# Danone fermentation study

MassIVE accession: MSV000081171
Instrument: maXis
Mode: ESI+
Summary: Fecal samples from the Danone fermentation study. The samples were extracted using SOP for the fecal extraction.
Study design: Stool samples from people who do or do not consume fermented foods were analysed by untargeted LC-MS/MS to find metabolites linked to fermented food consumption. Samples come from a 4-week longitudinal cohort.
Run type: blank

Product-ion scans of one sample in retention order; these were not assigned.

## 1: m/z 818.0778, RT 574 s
{157.1162   390, 337.1092   448, 764.1982   426, 764.8676   372, 814.5309   985, 815.0469   999, 815.5556   824, 816.0637   914, 816.5625   793, 818.0764   659}

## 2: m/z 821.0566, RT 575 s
{99.0804   82, 117.0909   131, 157.1221   91, 175.1319   82, 337.1030   114, 764.8541   119, 818.0731   190, 818.5740   219, 819.0776   102, 821.0555   999}

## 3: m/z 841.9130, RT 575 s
{87.0454   117, 337.1013   252, 438.7959   131, 783.8633   101, 784.2089   112, 838.6128   115, 839.9109   90, 839.9384   88, 840.2625   178, 841.9172   999}

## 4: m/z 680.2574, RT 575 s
{337.0449   25, 337.1031   513, 338.1075   110, 365.1358   999, 366.1400   235, 367.1416   33, 677.4097   106, 678.4110   48}

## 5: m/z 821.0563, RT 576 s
{117.0918   61, 157.1217   195, 233.1771   93, 337.1038   99, 798.0489   75, 818.0760   428, 818.5804   356, 819.0875   136, 819.2779   69, 821.0549   999}

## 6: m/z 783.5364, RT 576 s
{87.0441   149, 117.0905   225, 203.1246   88, 409.2707   150, 615.5298   249, 616.5330   112, 781.2083   239, 781.5315   178, 781.8807   335, 783.5334   999}

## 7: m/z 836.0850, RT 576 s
{117.0889   236, 175.1325   186, 337.1053   284, 344.9039   170, 380.2461   142, 409.2790   261, 467.3067   236, 563.3703   144, 833.0935   232, 836.0776   999}

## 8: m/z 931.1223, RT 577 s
{87.0450   110, 337.1042   148, 615.5300   81, 907.6199   110, 908.1284   43, 908.6255   57, 928.1512   198, 928.6470   331, 929.1544   185, 931.1210   999}

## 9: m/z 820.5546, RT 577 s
{99.0797   52, 117.0909   103, 157.1206   76, 337.1055   103, 764.2122   70, 797.5638   48, 798.0484   53, 818.0687   163, 818.5811   197, 820.5510   999}

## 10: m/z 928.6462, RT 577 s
{87.0457   450, 117.0908   299, 337.1063   688, 338.1135   270, 907.6154   351, 908.0779   203, 908.1390   296, 925.6758   328, 926.1641   363, 928.6597   999}

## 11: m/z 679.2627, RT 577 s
{337.1054   604, 338.1086   143, 365.1369   999, 366.1403   211, 367.1399   70, 675.4511   30, 677.4074   160}

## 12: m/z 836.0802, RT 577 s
{117.0905   219, 157.1230   169, 175.1350   186, 337.1078   355, 641.9382   143, 783.1812   216, 783.8725   136, 833.1224   145, 833.6019   161, 836.0829   999}

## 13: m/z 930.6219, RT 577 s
{87.0437   114, 175.1316   41, 337.1037   55, 338.1028   28, 907.6116   83, 908.1185   64, 908.6219   39, 928.1409   303, 928.6459   227, 930.6200   999}

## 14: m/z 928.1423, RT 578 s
{87.0431   737, 175.1298   136, 203.1283   250, 337.1053   284, 365.1345   170, 907.6184   300, 908.1186   350, 908.6104   208, 926.1455   226, 928.1456   999}

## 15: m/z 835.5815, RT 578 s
{87.0449   99, 99.0792   118, 117.0914   221, 157.1219   148, 337.1051   162, 467.8088   104, 621.4218   84, 782.8618   92, 833.0862   95, 835.5742   999}

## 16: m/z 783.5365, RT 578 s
{87.0438   196, 175.1379   118, 215.1429   86, 258.1603   105, 342.2209   90, 615.5342   156, 781.2086   199, 781.5391   172, 781.8781   255, 783.5345   999}

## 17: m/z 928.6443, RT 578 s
{87.0444   448, 117.0897   139, 145.0831   135, 203.1268   133, 907.6188   384, 908.1143   380, 908.6198   359, 925.6727   195, 926.1727   195, 928.6461   999}

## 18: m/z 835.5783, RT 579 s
{99.0798   119, 101.0965   162, 117.0905   228, 157.1231   115, 337.1039   235, 467.8117   118, 583.3966   112, 782.8705   111, 833.6086   128, 835.5715   999}

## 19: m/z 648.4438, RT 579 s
{117.0921   27, 337.1055   999, 338.1076   183, 380.2477   20, 646.4253   32, 648.4414   194}

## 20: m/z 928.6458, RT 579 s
{81.0290   79, 87.0439   272, 337.1046   92, 907.6146   240, 908.1228   208, 908.6115   96, 925.6731   140, 926.1649   149, 926.6749   75, 928.6462   999}

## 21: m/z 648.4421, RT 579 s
{337.1060   999, 338.1083   121, 646.4362   28, 648.4421   249}

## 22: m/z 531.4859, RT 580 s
{153.1147   23, 192.9003   38, 205.1466   20, 226.9520   24, 251.0430   22, 366.8251   20, 473.7846   20, 527.6498   20, 529.4092   29, 531.4816   999}

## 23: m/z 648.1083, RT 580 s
{81.0288   25, 115.0738   24, 117.0918   67, 175.1331   28, 215.1478   37, 244.1628   22, 337.1054   999, 338.1095   156, 646.4306   24, 648.1091   434}

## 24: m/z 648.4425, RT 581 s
{117.0928   26, 233.1784   30, 244.1634   26, 313.1960   27, 337.1045   999, 338.1061   176, 646.4284   62, 646.4766   30, 646.9313   52, 648.4432   557}

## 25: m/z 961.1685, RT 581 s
{117.0918   48, 337.1058   72, 957.1563   48, 957.6594   65, 958.0139   118, 958.1827   122, 958.6913   108, 959.1867   93, 959.6536   180, 961.1685   999}

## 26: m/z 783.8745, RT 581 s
{117.0909   86, 175.1347   74, 380.2485   100, 615.5347   116, 780.5677   101, 781.1990   86, 781.5279   136, 781.8820   225, 782.2065   165, 783.8744   999}

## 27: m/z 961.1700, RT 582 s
{337.1003   68, 931.1096   75, 957.6777   99, 958.1955   194, 958.6892   372, 958.9963   54, 959.1997   96, 959.2607   44, 959.6595   221, 961.1719   999}

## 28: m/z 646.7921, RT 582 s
{117.0894   44, 186.1246   34, 215.1443   40, 244.1658   56, 247.8321   49, 262.2599   34, 273.1858   44, 337.0356   35, 337.1053   999, 338.1072   109}

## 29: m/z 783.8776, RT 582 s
{87.0455   88, 117.0905   104, 175.1334   84, 363.9156   65, 621.4240   86, 781.2128   142, 781.5391   101, 781.8792   107, 782.2332   199, 783.8713   999}

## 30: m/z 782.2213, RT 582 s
{87.0440   349, 175.1327   370, 313.2027   335, 363.9128   269, 467.3156   293, 505.3403   297, 649.4185   297, 779.5226   377, 780.5610   356, 782.2199   999}

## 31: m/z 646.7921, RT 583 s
{81.0310   54, 117.0898   95, 175.1333   63, 186.1225   52, 255.1611   48, 267.1789   51, 273.1906   75, 331.2285   59, 337.1041   999, 338.1083   125}

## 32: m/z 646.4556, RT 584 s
{117.0900   179, 186.1272   90, 215.1467   138, 233.1804   98, 267.1775   86, 273.6949   89, 313.1988   112, 325.2159   87, 337.1037   999, 646.4476   97}

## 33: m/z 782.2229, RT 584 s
{87.0442   667, 117.0874   311, 215.1445   388, 247.8306   356, 273.1897   396, 679.4623   534, 779.5158   485, 780.2171   485, 780.5625   295, 782.2253   999}

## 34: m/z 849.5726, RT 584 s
{87.0444   242, 294.2048   111, 337.1010   91, 365.1501   107, 797.5507   144, 845.5642   114, 846.1158   133, 846.5724   191, 847.5964   328, 849.5718   999}

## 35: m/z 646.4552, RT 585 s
{81.0302   100, 87.0440   68, 117.0892   187, 175.1339   68, 215.1387   71, 233.1740   139, 244.1669   146, 247.8266   82, 273.1805   54, 337.1044   999}

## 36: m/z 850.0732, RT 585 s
{87.0446   151, 337.1017   178, 805.5162   174, 826.5736   165, 827.0743   120, 847.0933   343, 847.2388   105, 847.6008   462, 848.0997   213, 850.0769   999}

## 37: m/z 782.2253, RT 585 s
{87.0487   437, 117.0891   266, 157.1246   271, 325.2223   291, 331.2185   341, 545.3627   408, 583.3940   341, 737.5011   425, 780.2271   291, 782.2144   999}

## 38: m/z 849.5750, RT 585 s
{175.1361   59, 215.1667   85, 337.1052   88, 827.0724   180, 845.6235   72, 846.5851   61, 847.0335   66, 847.0963   334, 847.5973   397, 849.5768   999}

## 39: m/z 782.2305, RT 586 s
{175.1332   287, 267.1749   368, 380.2431   368, 438.2863   280, 496.3222   324, 554.3729   257, 616.5395   334, 737.5074   500, 779.5198   327, 782.2208   999}

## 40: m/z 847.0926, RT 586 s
{87.0447   267, 827.5661   312, 842.5850   402, 842.9226   354, 843.2553   240, 843.5715   744, 844.0663   948, 844.5643   732, 845.0856   999, 847.0963   540}

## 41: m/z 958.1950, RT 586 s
{87.0439   648, 117.0896   308, 175.1346   425, 337.1012   351, 365.1338   478, 699.5096   340, 872.5685   351, 955.6803   547, 956.1735   351, 958.1996   999}

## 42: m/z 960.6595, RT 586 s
{87.0436   59, 365.1343   45, 936.6317   49, 937.1348   66, 957.1707   159, 957.6663   182, 958.0031   65, 958.1794   183, 958.6816   242, 960.6597   999}

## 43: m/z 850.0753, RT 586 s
{157.1224   167, 337.1211   89, 805.5359   101, 826.5837   196, 827.0800   75, 846.5790   84, 847.0977   277, 847.5953   315, 848.1024   129, 850.0773   999}

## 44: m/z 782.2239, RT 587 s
{87.0444   516, 233.1735   522, 389.2511   594, 438.2806   477, 447.2903   605, 525.3493   528, 554.3702   572, 615.5290   677, 779.5017   511, 782.2202   999}

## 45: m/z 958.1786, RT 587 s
{81.0298   254, 87.0448   851, 117.0941   335, 313.2025   229, 337.1002   313, 365.1338   610, 936.6337   428, 937.1335   610, 937.6168   237, 958.1727   999}

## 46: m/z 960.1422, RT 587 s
{87.0440   96, 175.1321   66, 337.1057   58, 365.1334   80, 936.6273   51, 937.1360   64, 957.1649   341, 957.6685   298, 958.1722   362, 960.1475   999}

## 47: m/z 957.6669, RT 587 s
{87.0431   431, 186.1248   164, 337.1007   189, 365.1257   210, 677.4386   159, 873.0966   232, 936.6244   204, 937.6356   159, 955.6553   147, 957.6687   999}

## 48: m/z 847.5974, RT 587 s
{337.1046   268, 365.1315   233, 805.5387   202, 843.2636   256, 843.5547   334, 844.0564   999, 844.5933   619, 845.0834   579, 845.5975   239, 847.5915   487}

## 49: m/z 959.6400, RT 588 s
{81.0318   33, 87.0437   137, 365.1337   43, 936.6403   57, 937.1417   76, 937.6425   50, 956.9975   31, 957.1682   375, 957.6656   316, 959.6407   999}

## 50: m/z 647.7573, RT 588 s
{81.0316   31, 87.0447   39, 117.0924   33, 186.1243   64, 215.1436   28, 247.8291   29, 337.1047   999, 338.1034   151, 646.1111   27, 647.7601   158}

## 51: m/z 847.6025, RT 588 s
{87.0449   279, 337.1000   246, 827.0813   291, 827.5789   207, 843.5567   888, 844.0632   999, 844.5711   873, 845.0672   585, 845.5785   435, 847.5971   501}

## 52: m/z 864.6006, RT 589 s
{87.0421   122, 157.1215   79, 365.1422   71, 860.2712   130, 860.5760   239, 860.9245   219, 861.2546   191, 861.6094   89, 862.6324   267, 864.5995   999}

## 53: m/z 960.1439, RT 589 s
{87.0439   76, 337.1033   38, 936.6323   35, 937.1338   74, 937.6407   44, 955.6840   38, 957.1633   277, 957.6653   233, 958.1710   189, 960.1420   999}

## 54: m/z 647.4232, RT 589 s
{81.0290   53, 87.0443   72, 99.0803   56, 115.0751   40, 117.0904   40, 175.1337   38, 337.1051   999, 338.1089   130, 645.7711   50, 647.4260   317}

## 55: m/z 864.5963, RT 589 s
{175.1329   154, 337.1097   215, 365.1325   158, 860.2482   209, 860.5701   347, 860.9160   734, 861.2568   417, 861.9238   155, 862.6243   155, 864.5954   999}

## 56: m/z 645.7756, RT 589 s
{87.0434   536, 99.0772   208, 117.0889   272, 255.1546   155, 337.1041   999, 409.2632   183, 438.2895   142, 472.2876   139, 496.3211   180, 642.4217   144}

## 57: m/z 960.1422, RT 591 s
{87.0434   66, 936.6369   76, 937.1420   57, 937.6422   40, 955.6978   21, 957.1636   243, 957.6663   330, 958.0270   29, 958.1681   186, 960.1420   999}

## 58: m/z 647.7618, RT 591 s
{87.0448   84, 157.1040   28, 175.1369   30, 233.1767   40, 313.2044   30, 337.1041   999, 338.1071   91, 645.7665   38, 646.1043   28, 647.7642   371}

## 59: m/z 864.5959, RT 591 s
{99.0803   71, 233.1818   93, 337.1039   182, 860.2538   117, 860.5782   337, 860.9167   208, 861.2588   280, 862.1220   101, 862.6267   271, 864.5909   999}

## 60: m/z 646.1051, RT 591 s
{87.0395   128, 117.0908   91, 175.1325   142, 186.1211   76, 200.1208   100, 315.2036   65, 337.1053   999, 496.8309   80, 587.3217   61, 646.1049   99}

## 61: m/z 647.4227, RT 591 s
{81.0308   26, 87.0438   78, 186.1228   21, 200.1205   32, 337.1049   999, 338.1086   73, 645.7764   22, 647.4281   441}

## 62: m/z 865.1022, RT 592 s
{123.1148   66, 365.1344   98, 533.2565   91, 860.9179   298, 861.2523   142, 861.5804   132, 862.6298   118, 863.1234   135, 863.5737   120, 865.0977   999}

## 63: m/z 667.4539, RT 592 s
{87.0450   130, 247.8261   98, 248.1661   134, 271.2150   108, 305.8820   113, 365.1353   106, 612.4000   113, 660.1373   81, 665.9439   145, 667.4514   999}

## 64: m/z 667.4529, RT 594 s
{81.0294   80, 87.0430   58, 117.0913   110, 175.1323   86, 215.1445   67, 233.1769   115, 273.1827   51, 487.3238   55, 665.9507   62, 667.4548   999}

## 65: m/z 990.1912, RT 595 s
{337.0995   68, 841.9324   60, 902.5977   65, 986.2384   63, 986.6974   170, 987.2148   349, 987.7053   135, 988.2109   196, 988.6603   383, 990.1921   999}

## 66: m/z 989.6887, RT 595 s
{117.0887   58, 291.2108   85, 418.2874   70, 965.6540   50, 986.1912   88, 986.6973   86, 987.2158   155, 987.5350   57, 987.7094   229, 989.6868   999}

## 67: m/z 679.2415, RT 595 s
{337.1042   503, 338.1070   84, 365.1357   999, 366.1380   263, 367.1382   39, 631.3857   31, 677.4045   126}

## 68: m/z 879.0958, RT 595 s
{99.0797   229, 496.3297   133, 853.5656   127, 855.5919   249, 856.1008   133, 874.5865   131, 876.1008   219, 876.6245   249, 877.2930   147, 879.0957   999}

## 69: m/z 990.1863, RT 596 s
{117.0928   59, 337.1026   105, 959.6573   34, 986.1923   77, 986.6835   113, 987.1968   206, 987.7029   155, 988.2135   106, 988.6581   308, 990.1860   999}

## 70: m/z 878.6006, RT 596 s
{87.0437   206, 337.0984   170, 554.3685   103, 784.5535   105, 855.5957   115, 874.6075   171, 875.1157   116, 876.1288   364, 876.6236   264, 878.5991   999}

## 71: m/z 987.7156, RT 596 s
{175.1362   409, 233.1687   720, 337.1074   680, 365.1284   500, 420.2559   385, 875.3859   369, 903.0946   352, 922.0064   377, 986.1989   369, 987.7164   999}

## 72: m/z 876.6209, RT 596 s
{534.2583   473, 593.2738   465, 594.2785   632, 595.2775   277, 872.5736   984, 873.0812   362, 873.5885   999, 874.0957   433, 874.5988   213, 876.6143   358}

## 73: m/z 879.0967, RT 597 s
{337.1071   91, 642.4404   102, 855.6032   94, 874.6163   65, 875.6169   100, 876.0579   78, 876.1087   257, 876.6216   317, 877.1222   302, 879.0963   999}

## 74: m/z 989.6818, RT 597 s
{87.0444   71, 117.0888   42, 337.1027   49, 937.9875   37, 966.1591   52, 986.1812   57, 986.6976   150, 987.2009   155, 987.7053   150, 989.6851   999}

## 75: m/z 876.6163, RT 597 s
{534.2515   338, 593.2742   368, 594.2794   350, 595.2756   182, 872.5747   999, 873.0845   466, 873.5895   701, 874.0995   449, 874.5976   182, 876.6203   173}

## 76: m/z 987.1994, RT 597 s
{87.0421   692, 175.1352   615, 273.1860   582, 337.1045   999, 359.2189   582, 902.1044   702, 902.1409   637, 938.6588   648, 984.7089   735, 985.2521   604}

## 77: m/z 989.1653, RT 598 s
{87.0433   147, 273.1893   55, 313.1925   68, 965.6736   45, 966.6443   44, 969.6733   50, 986.1796   329, 986.6868   376, 987.1989   508, 989.1661   999}

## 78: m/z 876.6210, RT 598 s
{533.2550   272, 534.2576   221, 593.2756   578, 594.2787   544, 872.5785   999, 873.0869   552, 873.5909   839, 874.0906   475, 874.5876   427, 876.6262   261}

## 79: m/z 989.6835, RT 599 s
{87.0431   96, 937.6453   29, 965.6589   61, 966.1494   45, 966.6622   41, 986.1915   200, 986.6901   296, 987.1914   233, 987.6981   162, 989.6817   999}

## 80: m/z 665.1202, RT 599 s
{87.0468   466, 117.0908   999, 175.1335   437, 186.1242   427, 247.8264   335, 267.1807   534, 371.2509   330, 651.4439   364, 660.1323   504, 663.4443   718}

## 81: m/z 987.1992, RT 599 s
{81.0348   242, 87.0430   746, 233.1805   191, 337.1062   239, 902.5784   201, 965.6574   406, 966.1854   273, 966.6754   252, 984.7197   314, 987.1991   999}

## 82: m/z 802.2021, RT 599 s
{87.0444   891, 200.1184   251, 203.1283   207, 783.8680   340, 784.2141   344, 784.5497   200, 799.0677   207, 799.5571   237, 800.5683   725, 802.2054   999}

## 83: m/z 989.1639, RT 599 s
{87.0453   96, 117.0927   43, 337.1011   41, 965.6634   64, 966.1658   51, 966.6558   87, 986.1835   256, 986.6821   331, 987.1943   285, 989.1660   999}

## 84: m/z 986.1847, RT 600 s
{87.0438   628, 203.1293   145, 337.1065   290, 487.3334   145, 965.6497   267, 966.1595   479, 966.6750   283, 983.7253   159, 984.2008   299, 986.1930   999}

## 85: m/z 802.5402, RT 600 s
{87.0451   209, 203.1227   89, 783.8674   91, 798.9076   96, 799.1800   146, 799.5297   124, 800.0459   170, 800.5364   372, 800.8878   329, 802.5334   999}

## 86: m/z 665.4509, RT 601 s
{87.0432   999, 117.0889   436, 175.1316   410, 200.1210   280, 229.1437   407, 267.1820   360, 273.1902   272, 554.8748   301, 663.4608   541, 665.4547   654}

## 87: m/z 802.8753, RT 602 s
{87.0429   115, 117.0913   130, 337.1060   71, 661.4417   72, 799.5641   72, 799.6062   89, 800.5516   287, 800.8874   405, 801.2171   210, 802.8708   999}

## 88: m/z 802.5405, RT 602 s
{87.0425   224, 99.0804   89, 262.1800   94, 337.1122   131, 758.9667   92, 787.2029   94, 799.5384   125, 800.5596   329, 800.8854   324, 802.5432   999}

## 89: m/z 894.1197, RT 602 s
{87.0420   101, 233.1755   101, 337.1007   122, 842.2413   105, 842.5809   116, 891.1070   99, 891.1628   206, 891.6532   280, 892.1573   137, 894.1198   999}

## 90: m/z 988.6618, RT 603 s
{87.0443   140, 117.0894   32, 965.6520   51, 966.1577   65, 966.6550   50, 984.2187   19, 984.7145   23, 986.1826   298, 986.6842   301, 988.6606   999}

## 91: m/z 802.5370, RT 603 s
{87.0443   278, 175.1333   99, 233.1738   106, 337.1045   98, 365.1407   88, 799.2236   113, 800.5595   361, 800.8815   468, 801.0312   92, 802.5363   999}

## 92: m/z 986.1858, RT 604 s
{81.0305   302, 87.0438   690, 337.1038   268, 937.6354   241, 943.1503   205, 965.6472   279, 966.1508   346, 967.1576   321, 984.2054   285, 986.1819   999}

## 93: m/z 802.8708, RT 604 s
{87.0446   282, 337.1011   83, 784.2130   115, 799.5567   171, 800.5334   214, 800.5770   164, 800.6359   127, 800.8879   394, 801.2177   448, 802.8723   999}

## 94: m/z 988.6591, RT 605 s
{87.0441   132, 117.0893   29, 337.1031   42, 902.0873   28, 965.6676   50, 966.1609   93, 984.7106   37, 986.1845   212, 986.6890   327, 988.6665   999}

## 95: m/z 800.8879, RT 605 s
{87.0450   698, 117.0869   243, 258.1670   239, 337.1093   212, 389.2647   184, 417.2440   223, 445.2706   200, 689.4389   196, 798.9085   247, 800.8881   999}

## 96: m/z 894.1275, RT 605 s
{87.0444   86, 99.0799   95, 115.0724   78, 233.1763   133, 484.3278   83, 539.2456   75, 841.9180   92, 891.1375   182, 891.6390   216, 894.1224   999}

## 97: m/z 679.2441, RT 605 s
{337.1040   422, 338.1062   96, 365.1366   999, 366.1398   198, 367.1438   44, 676.4660   21, 676.7879   23, 677.1314   24, 677.4138   134}

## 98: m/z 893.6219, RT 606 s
{87.0446   113, 117.0965   82, 177.1181   102, 306.2181   92, 337.1050   98, 679.4783   80, 841.9307   160, 891.1414   193, 891.6473   300, 893.6243   999}

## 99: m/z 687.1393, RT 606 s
{115.0771   90, 117.0938   96, 267.1791   82, 337.1066   127, 683.9685   101, 684.4494   156, 684.7960   92, 685.4394   999, 685.5772   133, 687.1367   679}

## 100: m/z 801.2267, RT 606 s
{87.0454   999, 99.0795   306, 200.1214   322, 337.1089   295, 341.2057   431, 612.4211   300, 799.2519   322, 799.5114   300, 799.5827   382, 801.2274   983}

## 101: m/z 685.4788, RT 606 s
{117.0890   550, 190.9020   752, 247.1552   764, 338.1028   584, 367.1429   752, 409.2627   999, 429.2843   573, 545.3571   809, 643.4440   629, 683.4424   606}

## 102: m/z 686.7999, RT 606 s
{87.0444   72, 117.0919   258, 233.1739   75, 267.1790   113, 345.2509   77, 667.4476   164, 683.9215   86, 684.4849   116, 685.1475   127, 686.8033   999}

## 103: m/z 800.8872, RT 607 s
{81.0301   251, 87.0437   999, 117.0899   399, 197.1151   255, 258.1592   282, 786.8813   273, 787.1920   390, 797.8594   332, 799.2463   345, 800.8833   900}

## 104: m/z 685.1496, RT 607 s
{87.0446   721, 99.0816   758, 117.0894   721, 190.9002   645, 366.1370   645, 367.1382   898, 629.4443   670, 681.4769   670, 682.1140   645, 685.1554   999}

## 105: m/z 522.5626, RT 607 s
{87.0451   54, 101.0677   54, 131.1243   68, 136.0564   68, 190.8998   122, 193.0520   56, 270.2773   70, 341.1340   56, 520.6302   70, 522.5703   999}

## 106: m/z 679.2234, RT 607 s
{337.1058   506, 338.1053   113, 365.0746   31, 365.1347   999, 366.1362   250, 367.1430   44, 675.4530   31, 676.7857   22, 677.1152   40, 677.4127   141}

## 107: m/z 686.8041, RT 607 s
{117.0888   98, 175.1336   64, 186.1227   148, 215.1492   138, 233.1766   63, 244.1683   60, 302.2130   61, 684.4621   68, 685.1575   147, 686.8037   999}

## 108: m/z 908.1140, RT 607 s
{337.0988   330, 884.6085   273, 885.1155   195, 885.6188   182, 904.6042   261, 904.6506   185, 905.1261   267, 905.6428   261, 905.7514   167, 908.1121   999}

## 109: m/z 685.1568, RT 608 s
{81.0291   426, 117.0902   999, 175.1373   417, 247.1537   617, 302.2080   434, 331.2258   400, 367.1437   608, 613.4299   495, 681.4824   565, 683.4396   781}

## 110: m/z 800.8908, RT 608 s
{87.0442   999, 99.0788   252, 203.1240   294, 293.1938   218, 296.1907   269, 341.1997   260, 387.2369   210, 795.5640   218, 799.2310   395, 800.8949   881}

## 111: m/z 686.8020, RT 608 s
{81.0305   117, 108.0803   64, 117.0881   162, 175.1325   126, 200.1214   70, 215.1440   71, 244.1652   84, 365.1340   65, 683.4548   129, 686.7991   999}

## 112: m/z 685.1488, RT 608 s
{81.0313   545, 117.0921   878, 186.1234   628, 215.1480   469, 273.1803   477, 337.1053   643, 366.1375   522, 682.4330   560, 683.4963   689, 685.1578   999}

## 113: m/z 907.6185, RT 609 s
{337.1033   103, 815.5530   55, 863.5528   85, 864.5708   78, 903.1755   150, 903.6646   58, 904.6268   175, 905.1254   154, 905.6473   392, 907.6202   999}

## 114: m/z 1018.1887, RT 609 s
{226.9493   60, 331.2180   59, 931.1470   66, 965.6704   104, 979.6648   55, 994.6866   100, 1015.2080   246, 1015.7068   266, 1016.2104   294, 1018.1898   999}

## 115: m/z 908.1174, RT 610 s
{157.1258   64, 337.1056   109, 612.4219   85, 884.6033   117, 885.5984   63, 904.6171   130, 905.1356   211, 905.6447   143, 906.1447   138, 908.1180   999}

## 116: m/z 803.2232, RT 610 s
{87.0436   376, 117.0909   127, 233.1725   99, 337.1088   258, 799.5270   103, 800.5496   361, 800.8875   333, 801.2162   288, 801.5713   351, 803.2139   999}

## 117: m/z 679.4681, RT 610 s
{186.1244   42, 337.1044   567, 338.1073   104, 365.1364   999, 366.1383   185, 367.1432   44, 676.4481   22, 677.1256   21, 677.3522   24, 677.4047   162}

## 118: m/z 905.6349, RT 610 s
{99.0802   264, 157.1232   204, 159.1423   165, 587.5387   148, 900.9315   158, 901.6041   999, 902.1095   824, 902.6045   923, 903.1257   943, 903.6177   198}
